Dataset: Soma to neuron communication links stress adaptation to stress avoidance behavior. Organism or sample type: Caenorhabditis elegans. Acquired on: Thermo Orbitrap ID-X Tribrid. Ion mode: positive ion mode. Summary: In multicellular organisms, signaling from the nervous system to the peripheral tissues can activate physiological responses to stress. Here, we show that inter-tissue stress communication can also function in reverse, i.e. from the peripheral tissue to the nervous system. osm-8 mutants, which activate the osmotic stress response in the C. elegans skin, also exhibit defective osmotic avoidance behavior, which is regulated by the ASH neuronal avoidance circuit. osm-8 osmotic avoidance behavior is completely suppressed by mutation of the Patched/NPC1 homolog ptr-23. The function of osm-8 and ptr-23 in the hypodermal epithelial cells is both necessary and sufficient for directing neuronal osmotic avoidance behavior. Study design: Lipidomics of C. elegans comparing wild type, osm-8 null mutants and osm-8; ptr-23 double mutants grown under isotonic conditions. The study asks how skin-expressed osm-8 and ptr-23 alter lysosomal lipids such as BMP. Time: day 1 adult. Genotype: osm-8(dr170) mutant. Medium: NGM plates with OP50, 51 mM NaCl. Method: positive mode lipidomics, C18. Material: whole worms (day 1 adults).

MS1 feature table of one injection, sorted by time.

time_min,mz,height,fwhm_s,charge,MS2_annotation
0.65,308.134,1.4e6,5,-,C12H22NO8+
0.65,291.107,1.1e6,5,-,C12H19O8+
0.67,416.228,2.3e6,6,1,
0.67,302.196,1.4e6,8,1,C15H28NO5+
0.70,272.186,4.6e7,6,-,C14H26NO4+
0.70,346.222,4.8e6,8,1,C17H32NO6+
0.70,516.332,3.4e6,8,1,
0.72,474.285,4.1e7,6,1,
0.72,441.332,3.1e6,8,-,C24H45N2O5+
0.72,286.201,1.7e6,6,-,
0.72,267.243,1.1e6,8,-,
0.72,616.384,1.0e6,8,1,
0.75,453.167,1.7e7,6,1,
0.75,437.193,1.5e7,9,1,
0.75,867.371,3.8e6,6,1,
0.75,258.181,2.5e6,8,-,
0.75,514.316,2.2e6,8,1,C30H44NO6+
0.75,270.204,1.5e6,6,1,
0.75,518.311,1.1e6,8,1,
0.77,360.238,7.0e6,11,1,C18H34NO6+
0.77,338.194,4.0e6,5,-,
0.77,313.089,2.1e6,8,1,
0.77,585.374,1.5e6,8,1,
0.77,272.258,1.2e6,6,-,
0.80,316.212,2.8e8,6,1,
0.80,485.358,3.0e7,6,1,C26H49N2O6+
0.80,555.364,3.3e6,9,1,
0.80,362.759,1.8e6,9,2,
0.80,314.233,1.5e6,8,1,C17H32NO4+
0.80,529.384,1.3e6,8,-,C28H53N2O7+
0.80,317.209,1.2e6,6,-,
0.80,308.134,1.1e6,6,-,C12H22NO8+
0.82,547.280,2.7e6,8,1,
0.82,393.249,1.8e6,5,1,
0.82,629.400,1.8e6,8,1,
0.82,362.254,1.4e6,8,-,
0.82,260.222,1.1e6,8,-,C14H30NO3+
0.85,474.269,3.9e6,11,1,
0.85,251.185,1.6e6,6,-,
0.85,643.416,1.3e6,11,1,
0.85,258.206,1.1e6,9,-,
0.87,358.259,7.6e6,11,1,C19H36NO5+
0.87,460.254,2.5e6,18,1,
0.90,342.264,1.0e7,8,1,C19H36NO4+
0.93,384.772,8.8e6,9,2,
0.93,768.536,5.3e6,9,1,
0.93,300.199,4.1e6,8,2,
0.93,353.222,3.9e6,6,1,C22H29N2O2+
0.93,330.227,2.9e6,6,-,C17H32NO5+
0.93,511.410,1.2e6,9,1,C29H55N2O5+
0.95,599.390,2.4e7,12,1,
0.95,587.311,4.6e6,8,1,
0.98,619.283,1.6e6,8,1,
1.00,574.286,1.3e6,6,1,
1.05,419.774,1.3e6,11,2,
1.08,430.243,3.2e7,11,1,C21H36NO8+
1.08,393.286,5.7e6,11,1,C21H37N4O3+
1.08,277.143,3.6e6,11,1,C16H21O4+
1.08,421.317,1.9e6,9,1,
1.08,477.380,1.4e6,11,1,
1.10,376.259,2.6e6,9,1,C21H34N3O3+
1.10,463.364,2.6e6,9,1,
1.13,415.197,1.9e6,11,1,
1.18,502.316,1.8e7,15,1,C29H44NO6+
1.18,851.397,1.5e7,14,1,
1.18,516.332,4.2e6,15,1,C30H46NO6+
1.18,415.230,3.0e6,12,1,
1.18,298.201,2.5e6,6,-,C16H28NO4+
1.18,413.217,2.0e6,12,1,
1.18,432.257,1.8e6,12,-,
1.18,448.253,1.8e6,11,1,
1.18,260.121,1.2e6,8,1,
1.21,415.211,3.9e8,14,1,
1.21,432.238,2.2e8,14,1,
1.21,846.442,7.4e7,11,1,
1.21,458.254,1.2e7,14,1,C26H36NO6+
1.21,281.138,1.1e7,14,1,C15H21O5+
1.21,295.117,5.6e6,14,1,C15H19O6+
1.21,397.201,4.6e6,14,1,C24H29O5+
1.21,488.300,3.3e6,18,1,
1.21,270.315,3.2e6,9,-,
1.23,460.269,6.3e7,20,1,C26H38NO6+
1.23,314.305,2.1e6,5,-,C19H40NO2+
1.26,473.264,7.4e6,31,-,
1.26,446.253,1.4e6,18,-,C25H36NO6+
1.31,387.193,1.9e6,8,1,
1.49,526.361,2.6e6,12,2,
1.49,503.325,1.5e6,9,1,
1.51,556.275,2.9e6,9,1,C27H42NO11+
1.54,441.788,3.7e6,12,2,
1.69,484.254,1.5e7,9,1,
1.69,512.285,3.0e6,9,1,
1.69,489.209,1.5e6,9,1,
1.79,478.235,1.2e6,14,1,
1.79,433.177,1.1e6,15,1,
1.82,882.568,3.7e6,15,1,
1.82,503.325,1.5e6,9,1,
1.84,542.324,5.4e6,14,1,LPC 20:5; C28H48NO7P [M+H]+
1.84,500.277,2.0e6,9,1,LPE 20:5; C25H42NO7P [M+H]+
1.89,561.364,1.1e6,14,2,
1.94,713.422,6.1e6,9,1,
1.94,378.212,1.1e6,563,1,C17H32NO8+
1.99,518.324,1.5e6,12,1,LPC 18:3; C26H48NO7P [M+H]+
1.99,567.364,1.0e6,14,1,
2.02,267.172,1.1e6,12,1,C12H27O4P [M+H]+
2.15,270.243,1.7e6,12,1,
2.17,279.159,4.7e7,12,1,
2.17,324.217,2.7e6,17,1,C18H30NO4+
2.17,579.293,2.2e6,12,1,
2.20,301.141,2.8e7,14,1,
2.20,317.115,2.2e6,12,1,C16H22KO4+
2.20,288.290,2.0e6,12,1,
2.20,399.250,1.2e6,12,1,C18H39O7P [M+H]+
2.22,544.340,1.5e6,20,1,LPC 20:4; C28H50NO7P [M+H]+
2.22,494.324,1.2e6,11,1,
2.37,482.324,2.1e6,11,1,
2.47,478.293,4.2e6,8,1,
2.50,520.339,3.5e6,11,1,LPC 18:2; C26H50NO7P [M+H]+
2.73,284.258,2.9e6,12,1,NAE 15:1; C17H33NO2 [M+H]+
2.75,667.950,1.4e6,15,2,
2.78,583.377,2.5e6,15,2,
2.78,1165.747,1.1e6,15,1,
2.80,466.293,2.5e6,8,1,LPE 17:1; C22H44NO7P [M+H]+
2.85,508.339,1.0e7,9,1,
2.85,546.355,1.3e6,9,1,LPC 20:3; C28H52NO7P [M+H]+
2.98,606.376,1.4e6,20,1,
3.01,466.293,1.5e6,8,1,
3.03,602.351,2.1e6,17,1,
3.03,574.319,1.9e6,18,1,
3.13,583.377,3.2e6,9,2,
3.13,1165.747,1.5e6,8,1,
3.13,496.340,1.2e6,9,1,LPC 16:0; C24H50NO7P [M+H]+
3.16,676.418,1.3e6,12,1,
3.23,480.308,2.8e7,8,1,LPE 18:1; C23H46NO7P [M+H]+
3.23,339.289,1.6e6,8,1,
3.26,498.804,3.4e6,8,2,
3.26,996.600,2.6e6,8,1,
3.29,529.399,8.7e7,9,1,
3.29,522.355,1.6e7,8,1,
3.29,528.393,5.4e6,9,-,
3.29,551.381,4.8e6,9,1,
3.29,454.293,2.7e6,8,1,LPE 16:0; C21H44NO7P [M+H]+
3.29,1057.791,1.7e6,6,1,
3.41,620.392,4.0e6,12,1,C31H59NO9P+
3.44,480.308,8.1e6,6,1,LPE 18:1; C23H46NO7P [M+H]+
3.44,487.352,8.0e6,6,1,
3.46,508.303,4.2e6,6,1,C24H47NO8P+
3.46,462.379,1.3e6,11,1,
3.49,399.310,3.2e6,11,1,
3.49,850.542,3.1e6,9,1,
3.49,439.303,2.2e6,9,1,C23H44NaO6+
3.49,417.321,1.9e6,8,1,C23H45O6+
3.49,357.300,1.6e6,9,1,MG 18:1; C21H40O4 [M+H]+
3.49,617.356,1.5e6,9,1,
3.51,510.355,2.9e6,8,1,
3.54,531.274,3.5e6,9,1,
3.54,576.332,2.7e6,9,1,
3.54,548.301,2.1e6,8,1,
3.54,589.327,1.4e6,9,1,
3.59,648.424,1.6e6,14,1,
3.59,662.403,1.3e6,12,1,
3.62,646.408,2.3e6,14,1,
3.62,650.403,1.1e6,8,1,C32H61NO10P+
3.64,468.308,3.8e6,8,1,LPE 17:0; C22H46NO7P [M+H]+
3.67,440.373,1.9e6,6,1,CAR 19:1; C26H49NO4 [M+H]+
3.67,809.539,1.8e6,15,2,
3.67,690.434,1.7e6,8,1,
3.67,483.647,1.4e6,14,1,
3.67,540.029,1.4e6,14,3,
3.67,672.423,1.3e6,15,1,
3.74,654.332,2.7e7,6,1,
3.74,637.305,5.1e6,6,1,
3.74,682.363,4.7e6,8,1,
3.74,476.358,4.0e6,6,1,C25H50NO7+
3.74,441.321,3.8e6,6,1,
3.74,724.410,3.2e6,8,1,
3.74,504.389,2.7e6,8,1,
3.74,662.439,2.7e6,11,1,
3.74,481.313,2.4e6,6,1,C25H46NaO7+
3.74,680.347,2.0e6,6,1,
3.74,459.332,2.0e6,6,1,
3.74,381.300,1.8e6,8,1,C23H41O4+
3.74,686.439,1.7e6,8,1,
3.74,738.426,1.5e6,8,1,
3.74,659.287,1.1e6,8,1,
3.79,536.371,1.5e7,6,1,LPC 19:1; C27H54NO7P [M+H]+
3.79,724.966,4.1e6,14,2,
3.79,1448.925,1.3e6,14,1,
3.79,303.232,1.3e6,8,1,C20H31O2+
3.79,483.981,1.1e6,14,-,
3.84,640.393,4.4e6,8,2,
3.84,634.408,3.9e6,11,1,
3.84,1279.779,1.9e6,8,1,
3.92,494.324,2.8e6,6,1,
4.00,524.371,1.6e6,6,1,LPC 18:0; C26H54NO7P [M+H]+
4.02,660.423,1.3e6,15,1,
4.05,326.342,8.6e6,6,1,C21H44NO+
4.10,518.369,1.1e7,6,1,
4.10,546.400,3.5e6,9,1,
4.10,523.324,1.9e6,8,1,
4.10,559.395,1.5e6,8,1,
4.10,453.319,1.4e6,9,1,
4.10,448.363,1.4e6,8,1,C24H50NO6+
4.10,413.326,1.1e6,8,1,C24H45O5+
4.12,482.324,6.1e6,6,1,
4.12,866.555,2.7e6,15,2,
4.12,578.039,1.4e6,15,3,
4.15,676.455,1.2e6,12,1,
4.17,900.534,1.2e6,6,1,
4.27,781.982,3.2e6,6,2,
4.30,480.345,1.4e6,6,-,
4.40,399.310,1.5e6,8,-,C23H43O5+
4.50,466.329,5.3e6,8,1,C23H48NO6P [M+H]+
4.58,468.345,6.0e6,6,1,
4.60,382.368,2.4e6,6,-,NAE 22:1; C24H47NO2 [M+H]+
4.60,399.310,1.7e6,8,1,
4.63,1008.145,1.4e6,9,2,
4.65,474.314,1.1e6,8,1,
4.71,902.394,1.4e6,8,1,
4.78,672.767,1.2e6,8,-,
4.81,923.571,2.2e6,8,2,
4.81,298.310,1.8e6,6,-,
4.81,800.544,1.1e6,23,1,
4.86,413.266,2.9e6,27,1,
4.93,379.318,1.9e6,8,1,C22H44NaO3+
4.93,279.305,1.2e6,8,1,
4.93,402.394,1.2e6,8,1,
4.93,357.336,1.1e6,6,1,C22H45O3+
4.96,295.299,1.1e6,8,1,C20H39O+
5.11,814.559,1.3e6,23,1,
5.11,510.355,1.1e6,8,-,LPE 20:0; C25H52NO7P [M+H]+
5.24,355.284,1.3e6,8,1,C21H39O4+
5.31,540.499,2.0e6,6,1,
5.47,391.284,1.0e7,62,1,
5.47,436.342,3.6e6,62,1,C26H46NO4+
5.47,279.159,1.5e6,75,1,C16H23O4+
5.49,357.300,2.9e6,8,1,C21H41O4+
5.49,379.282,1.4e6,8,1,C21H40NaO4+
5.52,838.559,1.0e6,9,1,
5.59,802.559,1.2e6,17,1,
5.62,371.315,3.6e6,9,1,Di(2-ethylhexyl) adipate; C22H42O4 [M+H]+
5.62,416.373,1.6e6,9,1,C24H50NO4+
5.97,812.522,1.9e6,8,1,
5.97,816.575,1.3e6,11,1,
6.10,800.522,7.7e6,9,1,C46H74NO8P [M+H]+
6.48,776.522,2.5e6,12,1,C44H74NO8P [M+H]+
6.48,460.363,1.4e6,43,1,C25H50NO6+
6.61,826.538,9.5e7,9,1,C48H77NO8P+
6.61,848.519,5.4e6,9,1,
6.61,884.591,2.7e6,8,1,
6.63,1365.957,1.5e6,6,1,
6.68,540.426,1.6e7,6,1,C31H58NO6+
6.78,801.552,3.9e6,8,1,
6.89,814.538,2.2e6,9,1,
7.06,802.537,2.9e7,9,1,
7.06,824.520,2.0e6,9,1,C46H76NO8P [M+Na]+
7.09,440.410,2.4e7,8,1,C27H54NO3+
7.09,764.522,2.5e6,8,1,C43H75NO8P+
7.22,790.538,3.4e6,12,1,C45H77NO8P+
7.29,828.553,2.9e7,11,1,C48H78NO8P [M+H]+
7.29,850.535,1.9e6,9,1,C48H78NO8P [M+Na]+
7.32,484.436,1.4e6,8,1,
7.34,397.404,3.3e6,9,1,C26H53O2+
7.34,379.393,1.1e6,9,1,C26H51O+
7.37,371.306,1.3e6,14,-,C24H39N2O+
7.42,900.559,1.7e6,8,1,PI 38:6; C47H79O13P [M+NH4]+
7.42,740.522,1.2e6,26,-,C41H75NO8P+
7.44,752.522,4.6e6,9,1,C42H74NO8P [M+H]+
7.65,778.538,1.4e7,12,1,C44H76NO8P [M+H]+
7.65,816.554,2.0e6,11,1,C47H79NO8P+
7.67,828.553,3.5e7,8,1,C48H78NO8P [M+H]+
7.67,850.535,2.1e6,9,1,
7.80,698.499,2.2e6,8,1,
7.80,670.468,1.4e6,8,1,
7.82,812.543,1.3e6,8,1,
7.93,792.554,1.3e6,9,1,C45H79NO8P+
7.93,724.515,1.1e6,9,1,
7.95,696.483,1.1e6,8,1,
7.95,728.522,1.1e6,9,1,PC 32:3; C40H74NO8P [M+H]+
8.03,804.553,6.0e7,11,1,C46H79NO8P+
8.03,826.535,3.5e6,12,1,C46H78NO8P [M+Na]+
8.03,862.607,1.8e6,11,1,
8.05,830.569,3.8e6,9,1,
8.08,766.537,2.4e7,11,1,
8.08,716.522,2.4e6,12,1,C39H74NO8P [M+H]+
8.10,788.520,1.5e6,11,1,
8.15,754.538,3.2e6,14,1,
8.26,413.399,2.5e6,9,1,C26H53O3+
8.31,823.604,1.1e6,8,1,
8.48,852.551,1.8e6,11,1,
8.48,704.522,1.4e6,11,1,C38H74NO8P [M+H]+
8.51,830.569,2.7e7,11,1,
8.53,780.553,8.0e6,36,1,C44H78NO8P [M+H]+
8.56,723.588,2.2e6,9,1,
8.56,762.506,1.4e6,8,1,PE 38:7; C43H72NO8P [M+H]+
8.58,568.457,9.6e6,8,1,C33H62NO6+
8.58,742.538,5.1e6,12,1,C41H76NO8P [M+H]+
8.74,782.560,1.1e6,36,-,
8.81,806.569,1.5e7,11,1,C46H81NO8P+
8.86,792.553,7.1e7,9,1,C45H79NO8P+
8.86,814.535,3.8e6,9,1,C45H78NO8P [M+Na]+
8.86,850.606,2.2e6,9,1,
8.89,689.559,1.8e6,9,1,
8.91,830.569,3.8e6,9,1,
8.94,818.569,1.5e6,15,1,C47H80NO8P [M+H]+
8.96,730.538,3.7e6,23,1,C40H77NO8P+
9.12,768.553,8.8e6,11,-,
9.12,770.560,1.2e6,11,1,
9.19,756.553,9.7e6,9,1,C42H78NO8P [M+H]+
9.19,723.588,1.5e6,8,1,
9.22,902.575,3.6e6,8,1,PI 38:5; C47H81O13P [M+NH4]+
9.22,718.538,2.5e6,12,1,
9.35,468.441,1.0e7,9,1,
9.35,730.538,3.5e6,9,1,C40H77NO8P+
9.37,832.585,6.3e6,9,1,C48H82NO8P [M+H]+
9.40,425.435,2.6e6,8,1,
9.40,794.569,2.1e6,18,-,C45H80NO8P [M+H]+
9.40,554.441,1.5e6,8,1,C32H60NO6+
9.42,768.553,1.5e7,9,1,
9.45,780.553,1.5e7,9,1,C44H78NO8P [M+H]+
9.45,750.507,1.6e6,9,1,PE 37:6; C42H72NO8P [M+H]+
9.52,806.569,1.4e8,9,1,C46H81NO8P+
9.52,828.551,5.9e6,12,1,C46H80NNaO8P+
9.55,756.553,6.0e6,9,1,C42H78NO8P [M+H]+
9.55,864.622,3.8e6,12,1,
9.65,782.569,1.9e7,18,1,
9.70,744.553,1.3e7,12,1,C41H78NO8P [M+H]+
9.70,759.587,5.9e6,8,1,
9.70,706.538,1.5e6,11,1,C38H76NO8P [M+H]+
9.70,570.547,1.3e6,9,1,
9.70,742.561,1.1e6,8,1,
9.73,794.569,1.4e7,11,1,C45H80NO8P [M+H]+
9.83,718.538,2.9e6,9,1,
9.88,832.584,6.1e6,15,1,C48H82NO8P [M+H]+
9.93,726.530,1.4e6,9,1,
10.06,738.507,6.6e6,8,1,
10.08,744.553,1.9e7,9,1,C41H78NO8P [M+H]+
10.13,782.569,2.0e7,11,1,
10.16,764.522,1.2e7,9,1,PE 38:6; C43H74NO8P [M+H]+
10.23,794.569,2.3e7,14,1,C45H80NO8P [M+H]+
10.23,816.551,1.3e6,14,1,
10.26,770.569,9.8e6,11,1,C43H80NO8P [M+H]+
10.28,678.509,1.6e6,9,1,
10.36,702.507,1.0e6,9,1,PE 33:2; C38H72NO8P [M+H]+
10.44,808.585,3.1e7,11,1,
10.44,830.566,2.1e6,11,1,
10.49,676.491,1.2e6,9,1,PE 31:1; C36H70NO8P [M+H]+
10.56,441.430,1.3e6,9,1,C28H57O3+
10.59,770.569,5.5e7,11,1,C43H80NO8P [M+H]+
10.59,732.553,1.4e7,12,1,
10.59,794.569,5.7e6,11,1,C45H80NO8P [M+H]+
10.59,792.551,2.9e6,11,1,
10.61,828.622,2.1e6,9,1,
10.64,738.646,3.0e7,9,1,
10.64,760.628,1.5e6,11,1,
10.66,737.640,1.4e6,11,-,
10.71,714.507,1.7e6,9,1,PE 34:3; C39H72NO8P [M+H]+
10.74,702.507,1.6e6,11,1,PE 33:2; C38H72NO8P [M+H]+
10.79,740.522,2.5e6,9,1,C41H75NO8P+
10.82,758.569,2.4e7,11,1,C42H81NO8P+
10.82,780.551,1.4e6,12,1,C42H80NO8P [M+Na]+
10.87,752.522,7.4e6,11,1,PE 37:5; C42H74NO8P [M+H]+
10.87,834.600,3.5e6,11,1,C48H85NO8P+
10.94,782.570,2.1e6,9,1,
10.99,830.566,1.4e6,9,1,
10.99,751.619,1.3e6,8,1,
11.02,808.584,1.8e7,11,1,
11.02,586.438,2.2e6,9,1,
11.07,820.584,8.1e7,9,1,C47H82NO8P [M+H]+
11.07,842.566,4.3e6,11,1,C47H82NO8P [M+Na]+
11.07,878.637,3.2e6,9,1,
11.09,766.538,1.6e6,11,1,PE 38:5; C43H76NO8P [M+H]+
11.25,796.584,1.2e7,17,1,C45H83NO8P+
11.27,758.569,1.2e7,11,1,C42H81NO8P+
11.30,752.522,4.9e6,9,1,PE 37:5; C42H74NO8P [M+H]+
11.30,728.522,1.8e6,11,1,
11.30,720.554,1.4e6,11,1,PC 31:0; C39H78NO8P [M+H]+
11.32,690.507,2.6e6,20,1,
11.35,784.585,6.8e7,11,1,
11.37,746.569,1.6e7,12,1,
11.37,806.566,3.5e6,12,1,
11.37,842.638,2.5e6,11,1,
11.52,716.522,2.6e6,9,1,PE 34:2; C39H74NO8P [M+H]+
11.58,758.569,5.1e7,9,1,C42H81NO8P+
11.58,780.551,2.9e6,9,1,C42H80NO8P [M+Na]+
11.58,816.622,1.7e6,9,1,
11.65,740.523,1.3e6,8,1,PE 36:4; C41H74NO8P [M+H]+
11.70,766.538,1.9e6,9,1,PE 38:5; C43H76NO8P [M+H]+
11.75,796.584,9.0e6,12,1,C45H83NO8P+
11.75,778.538,2.0e6,9,1,C44H77NO8P+
11.78,834.600,2.6e6,11,1,C48H84NO8P [M+H]+
11.80,613.540,1.5e6,9,1,C37H73O6+
11.83,753.568,1.1e6,11,1,
11.85,753.613,1.7e8,11,1,
11.85,752.606,1.1e7,11,-,
11.85,808.585,7.6e6,11,1,
11.88,775.594,5.5e6,12,1,
11.88,811.666,3.2e6,12,1,SM 42:3;O2; C47H91N2O6P [M+H]+
11.88,754.538,1.1e6,12,1,
12.01,716.522,3.6e6,9,1,PE 34:2; C39H74NO8P [M+H]+
